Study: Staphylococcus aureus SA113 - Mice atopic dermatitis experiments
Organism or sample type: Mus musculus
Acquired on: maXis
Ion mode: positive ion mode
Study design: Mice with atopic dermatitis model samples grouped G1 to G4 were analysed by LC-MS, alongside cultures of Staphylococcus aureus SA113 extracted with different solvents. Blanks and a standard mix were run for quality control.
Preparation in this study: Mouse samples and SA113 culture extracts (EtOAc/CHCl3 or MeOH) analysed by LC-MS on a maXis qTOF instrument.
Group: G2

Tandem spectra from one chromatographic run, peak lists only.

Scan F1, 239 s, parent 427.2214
BEGIN PEAKS
225.109 : 100
226.114 : 14
425.216 : 5
END PEAKS

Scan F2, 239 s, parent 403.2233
BEGIN PEAKS
179.066 : 32
203.128 : 62
217.074 : 26
217.108 : 37
227.133 : 54
231.122 : 28
245.140 : 33
313.105 : 36
323.192 : 26
387.202 : 100
END PEAKS

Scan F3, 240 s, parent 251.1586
BEGIN PEAKS
157.099 : 12
168.112 : 10
169.125 : 14
191.144 : 8
199.150 : 14
207.030 : 10
233.152 : 12
235.100 : 9
235.127 : 9
251.159 : 100
END PEAKS

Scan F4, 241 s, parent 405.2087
BEGIN PEAKS
123.077 : 20
169.083 : 21
213.114 : 49
217.108 : 45
227.128 : 41
231.121 : 45
243.121 : 19
245.138 : 65
387.200 : 100
403.231 : 34
END PEAKS

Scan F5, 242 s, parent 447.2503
BEGIN PEAKS
141.088 : 4
185.080 : 4
197.121 : 4
213.114 : 4
214.113 : 5
257.148 : 4
413.218 : 4
431.234 : 4
445.270 : 3
447.256 : 100
END PEAKS

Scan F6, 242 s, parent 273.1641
BEGIN PEAKS
97.102 : 19
111.083 : 27
125.096 : 100
171.101 : 54
171.139 : 34
189.113 : 79
195.143 : 20
217.143 : 60
218.143 : 24
255.123 : 29
END PEAKS

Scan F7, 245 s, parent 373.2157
BEGIN PEAKS
187.108 : 22
199.131 : 54
245.128 : 38
251.175 : 34
259.164 : 24
337.211 : 25
355.252 : 21
356.200 : 24
371.210 : 42
373.219 : 100
END PEAKS

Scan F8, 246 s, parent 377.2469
BEGIN PEAKS
217.148 : 66
218.142 : 20
273.098 : 22
274.062 : 24
285.203 : 36
291.094 : 14
313.199 : 29
331.098 : 16
357.178 : 15
359.243 : 100
END PEAKS

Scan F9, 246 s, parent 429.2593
BEGIN PEAKS
95.084 : 26
97.070 : 19
103.077 : 53
133.088 : 18
147.104 : 59
179.109 : 20
259.168 : 23
427.219 : 23
427.268 : 100
429.264 : 48
END PEAKS

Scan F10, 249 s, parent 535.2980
BEGIN PEAKS
151.070 : 55
190.093 : 46
231.096 : 54
295.161 : 49
345.192 : 87
399.150 : 46
517.262 : 75
518.306 : 47
533.267 : 100
533.316 : 68
END PEAKS

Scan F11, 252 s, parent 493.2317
BEGIN PEAKS
155.065 : 10
173.079 : 9
217.109 : 4
389.177 : 4
433.207 : 100
434.210 : 27
435.208 : 7
END PEAKS

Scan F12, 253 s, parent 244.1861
BEGIN PEAKS
97.064 : 7
107.091 : 6
111.115 : 7
180.177 : 11
183.092 : 7
188.052 : 10
198.180 : 14
226.179 : 100
226.218 : 7
227.189 : 9
END PEAKS

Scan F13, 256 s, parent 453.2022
BEGIN PEAKS
89.938 : 18
161.106 : 25
187.118 : 16
239.119 : 19
251.124 : 16
265.112 : 15
283.104 : 19
434.213 : 16
435.220 : 22
451.267 : 100
END PEAKS

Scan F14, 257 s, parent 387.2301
BEGIN PEAKS
117.069 : 52
133.107 : 43
163.117 : 49
171.096 : 100
227.129 : 79
245.138 : 47
279.115 : 45
320.192 : 45
369.243 : 58
385.222 : 67
END PEAKS

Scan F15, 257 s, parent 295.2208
BEGIN PEAKS
99.079 : 20
151.103 : 24
152.110 : 20
179.136 : 44
189.112 : 35
259.213 : 42
277.218 : 100
278.225 : 38
293.172 : 34
293.207 : 21
END PEAKS

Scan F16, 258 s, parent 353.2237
BEGIN PEAKS
97.062 : 6
99.047 : 8
133.102 : 8
161.069 : 9
225.126 : 7
251.073 : 7
273.167 : 8
306.180 : 7
351.216 : 30
353.228 : 100
END PEAKS

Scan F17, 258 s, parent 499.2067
BEGIN PEAKS
159.116 : 6
167.070 : 7
181.086 : 8
272.105 : 6
281.162 : 5
437.293 : 5
461.316 : 7
482.269 : 7
497.243 : 18
499.213 : 100
END PEAKS

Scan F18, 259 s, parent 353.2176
BEGIN PEAKS
95.086 : 48
109.102 : 40
151.077 : 33
161.092 : 30
205.108 : 28
221.110 : 38
310.025 : 33
335.222 : 48
345.251 : 37
351.211 : 100
END PEAKS

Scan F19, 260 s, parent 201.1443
BEGIN PEAKS
112.081 : 9
127.075 : 8
127.110 : 22
137.068 : 8
141.096 : 9
155.076 : 10
158.972 : 11
159.963 : 8
183.128 : 10
201.148 : 100
END PEAKS

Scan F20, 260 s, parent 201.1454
BEGIN PEAKS
123.069 : 8
127.111 : 2
145.107 : 8
155.064 : 23
155.144 : 5
201.146 : 100
END PEAKS

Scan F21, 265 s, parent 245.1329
BEGIN PEAKS
97.099 : 9
125.093 : 19
127.111 : 7
172.105 : 9
189.112 : 9
218.146 : 7
226.181 : 10
226.220 : 8
229.128 : 9
245.136 : 100
END PEAKS

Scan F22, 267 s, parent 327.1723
BEGIN PEAKS
131.083 : 68
181.089 : 72
191.106 : 70
197.116 : 83
267.159 : 90
285.272 : 72
291.197 : 99
293.205 : 100
309.156 : 79
325.195 : 76
END PEAKS

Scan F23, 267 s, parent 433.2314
BEGIN PEAKS
125.096 : 7
171.100 : 15
189.113 : 12
227.127 : 92
228.130 : 10
245.138 : 60
246.142 : 11
397.223 : 23
415.233 : 100
416.234 : 19
END PEAKS

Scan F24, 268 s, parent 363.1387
BEGIN PEAKS
95.086 : 22
161.096 : 25
189.096 : 20
225.111 : 100
253.092 : 17
253.146 : 47
299.091 : 19
305.178 : 15
345.130 : 50
346.148 : 15
END PEAKS

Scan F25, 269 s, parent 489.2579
BEGIN PEAKS
125.094 : 23
191.105 : 37
227.130 : 55
245.137 : 79
246.143 : 33
283.164 : 30
301.169 : 55
453.249 : 29
471.256 : 100
472.265 : 24
END PEAKS

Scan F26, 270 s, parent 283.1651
BEGIN PEAKS
107.048 : 100
113.095 : 11
149.023 : 12
166.064 : 10
173.135 : 12
189.131 : 29
223.079 : 13
265.249 : 17
267.167 : 12
281.134 : 14
END PEAKS

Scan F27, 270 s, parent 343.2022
BEGIN PEAKS
95.046 : 62
97.100 : 66
167.103 : 68
169.090 : 100
181.121 : 85
261.192 : 62
267.161 : 99
283.082 : 69
307.181 : 61
341.206 : 61
END PEAKS

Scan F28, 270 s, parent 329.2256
BEGIN PEAKS
113.090 : 15
114.102 : 15
155.105 : 15
157.119 : 34
173.123 : 21
211.130 : 40
293.210 : 100
311.188 : 16
311.222 : 38
327.172 : 27
END PEAKS

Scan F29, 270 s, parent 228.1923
BEGIN PEAKS
99.114 : 22
109.105 : 23
141.090 : 20
169.126 : 22
173.116 : 30
175.152 : 25
193.161 : 28
209.152 : 54
211.131 : 26
228.193 : 100
END PEAKS

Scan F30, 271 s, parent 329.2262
BEGIN PEAKS
157.119 : 51
171.105 : 24
173.117 : 27
175.115 : 25
211.137 : 29
291.193 : 24
293.205 : 100
294.225 : 26
309.198 : 25
311.218 : 52
END PEAKS

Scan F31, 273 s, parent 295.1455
BEGIN PEAKS
107.047 : 96
109.102 : 46
125.093 : 51
133.066 : 52
145.103 : 41
159.123 : 43
171.082 : 43
207.127 : 60
243.181 : 53
293.215 : 100
END PEAKS

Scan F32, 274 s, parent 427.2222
BEGIN PEAKS
189.112 : 41
245.126 : 29
258.171 : 26
267.154 : 24
277.097 : 26
278.222 : 25
409.223 : 31
409.265 : 53
425.216 : 100
425.254 : 39
END PEAKS

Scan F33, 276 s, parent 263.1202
BEGIN PEAKS
105.033 : 100
189.164 : 57
191.063 : 79
204.034 : 72
215.122 : 68
237.109 : 65
247.172 : 68
249.070 : 56
261.110 : 65
261.195 : 60
END PEAKS

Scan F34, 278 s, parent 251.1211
BEGIN PEAKS
115.961 : 6
122.103 : 5
131.029 : 5
166.076 : 6
177.055 : 5
191.181 : 11
195.079 : 6
206.091 : 7
234.156 : 5
251.124 : 100
END PEAKS

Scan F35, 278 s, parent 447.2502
BEGIN PEAKS
171.100 : 41
181.086 : 20
203.132 : 30
227.119 : 21
241.140 : 54
245.138 : 100
259.161 : 83
260.160 : 20
427.229 : 37
429.249 : 61
END PEAKS

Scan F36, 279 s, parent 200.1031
BEGIN PEAKS
95.049 : 9
97.101 : 10
108.076 : 13
109.050 : 14
113.089 : 11
123.118 : 10
136.085 : 11
155.070 : 9
193.080 : 12
200.105 : 100
END PEAKS

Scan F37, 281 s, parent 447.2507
BEGIN PEAKS
171.099 : 18
189.110 : 20
227.125 : 29
241.145 : 30
245.134 : 27
259.155 : 32
389.191 : 14
411.239 : 39
429.245 : 100
445.211 : 11
END PEAKS

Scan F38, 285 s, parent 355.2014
BEGIN PEAKS
93.068 : 26
107.084 : 57
167.109 : 100
187.096 : 22
189.111 : 24
317.202 : 24
337.203 : 21
339.233 : 40
353.188 : 21
353.228 : 48
END PEAKS

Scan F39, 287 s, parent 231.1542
BEGIN PEAKS
95.088 : 25
97.067 : 32
107.084 : 30
121.095 : 94
139.112 : 100
143.099 : 38
185.120 : 34
185.155 : 27
185.170 : 36
203.129 : 44
END PEAKS

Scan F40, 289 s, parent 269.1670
BEGIN PEAKS
133.100 : 8
179.105 : 10
209.118 : 9
223.131 : 100
235.204 : 9
249.091 : 8
249.148 : 8
253.177 : 10
261.148 : 13
267.132 : 8
END PEAKS

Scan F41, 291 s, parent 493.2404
BEGIN PEAKS
105.069 : 3
227.130 : 4
229.141 : 5
245.140 : 6
267.160 : 5
459.278 : 3
473.271 : 6
491.259 : 5
491.291 : 6
493.240 : 100
END PEAKS

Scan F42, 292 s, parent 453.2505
BEGIN PEAKS
185.086 : 7
215.138 : 7
227.127 : 9
249.126 : 7
253.113 : 8
263.119 : 7
272.168 : 7
451.275 : 10
451.299 : 7
453.245 : 100
END PEAKS

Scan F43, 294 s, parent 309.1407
BEGIN PEAKS
99.082 : 53
126.101 : 55
133.065 : 70
137.063 : 56
191.103 : 55
207.078 : 60
250.124 : 55
268.124 : 56
291.200 : 77
307.184 : 100
END PEAKS

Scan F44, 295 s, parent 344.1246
BEGIN PEAKS
155.073 : 63
163.076 : 73
163.110 : 63
173.102 : 66
174.148 : 65
251.174 : 69
273.047 : 100
282.144 : 78
283.279 : 77
307.185 : 69
END PEAKS

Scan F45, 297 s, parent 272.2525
BEGIN PEAKS
224.238 : 8
236.235 : 10
253.192 : 3
254.248 : 100
255.246 : 16
256.248 : 4
END PEAKS

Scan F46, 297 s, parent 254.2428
BEGIN PEAKS
107.085 : 46
125.096 : 50
137.053 : 59
163.116 : 54
183.163 : 100
209.084 : 46
227.113 : 50
234.164 : 49
236.232 : 52
237.141 : 50
END PEAKS

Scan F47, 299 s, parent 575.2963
BEGIN PEAKS
227.128 : 100
245.138 : 54
369.191 : 69
383.210 : 39
387.204 : 84
388.190 : 43
401.213 : 90
415.234 : 57
539.267 : 38
557.295 : 94
END PEAKS

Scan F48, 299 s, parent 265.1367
BEGIN PEAKS
133.064 : 75
183.060 : 70
194.145 : 81
199.038 : 64
207.095 : 74
209.108 : 75
219.173 : 87
246.163 : 59
247.086 : 100
247.158 : 55
END PEAKS

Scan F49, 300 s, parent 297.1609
BEGIN PEAKS
109.097 : 51
121.105 : 61
133.103 : 58
209.083 : 71
225.206 : 55
251.195 : 90
269.216 : 53
279.170 : 52
279.240 : 100
295.185 : 66
END PEAKS

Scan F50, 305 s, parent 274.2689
BEGIN PEAKS
99.081 : 11
113.057 : 11
131.107 : 12
167.109 : 18
177.167 : 11
187.112 : 11
212.202 : 16
239.206 : 12
256.263 : 100
258.267 : 14
END PEAKS

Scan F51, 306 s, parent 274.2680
BEGIN PEAKS
163.119 : 18
213.124 : 23
226.252 : 43
227.249 : 17
238.247 : 18
252.992 : 17
255.188 : 34
256.192 : 24
256.260 : 100
257.259 : 30
END PEAKS

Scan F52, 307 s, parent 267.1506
BEGIN PEAKS
123.047 : 61
173.082 : 60
209.192 : 47
225.182 : 47
247.094 : 46
248.211 : 73
249.143 : 100
251.204 : 47
257.071 : 68
265.162 : 48
END PEAKS

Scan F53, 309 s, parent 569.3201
BEGIN PEAKS
133.086 : 74
171.102 : 68
200.093 : 69
227.125 : 100
245.132 : 97
409.219 : 89
537.351 : 72
566.331 : 88
567.307 : 67
567.354 : 66
END PEAKS

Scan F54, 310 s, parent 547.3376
BEGIN PEAKS
171.103 : 41
227.131 : 36
245.131 : 28
359.244 : 31
369.228 : 72
371.252 : 24
387.235 : 100
388.238 : 30
511.329 : 35
529.342 : 55
END PEAKS

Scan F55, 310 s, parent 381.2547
BEGIN PEAKS
109.100 : 28
165.080 : 34
207.142 : 46
209.089 : 48
210.086 : 29
239.121 : 34
303.219 : 33
355.200 : 32
365.151 : 30
379.218 : 100
END PEAKS

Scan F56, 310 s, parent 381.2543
BEGIN PEAKS
193.159 : 24
195.104 : 36
227.158 : 24
245.131 : 27
276.198 : 24
335.225 : 25
337.201 : 26
347.225 : 25
379.201 : 41
379.245 : 100
END PEAKS

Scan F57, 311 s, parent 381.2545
BEGIN PEAKS
155.102 : 50
165.052 : 43
189.059 : 40
193.128 : 44
195.102 : 47
251.047 : 48
263.187 : 45
335.208 : 45
379.203 : 50
379.246 : 100
END PEAKS

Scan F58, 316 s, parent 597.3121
BEGIN PEAKS
165.090 : 27
183.101 : 46
245.128 : 35
369.224 : 29
409.222 : 74
437.185 : 46
437.209 : 64
447.249 : 28
595.321 : 99
595.336 : 100
END PEAKS

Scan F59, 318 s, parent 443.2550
BEGIN PEAKS
125.097 : 47
126.097 : 29
151.113 : 24
189.109 : 30
190.127 : 23
217.134 : 43
227.126 : 100
251.122 : 23
426.263 : 24
441.242 : 53
END PEAKS

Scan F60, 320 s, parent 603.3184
BEGIN PEAKS
171.097 : 43
189.111 : 31
227.124 : 56
397.221 : 49
415.229 : 100
416.236 : 43
567.309 : 22
568.322 : 19
585.329 : 41
586.326 : 21
END PEAKS
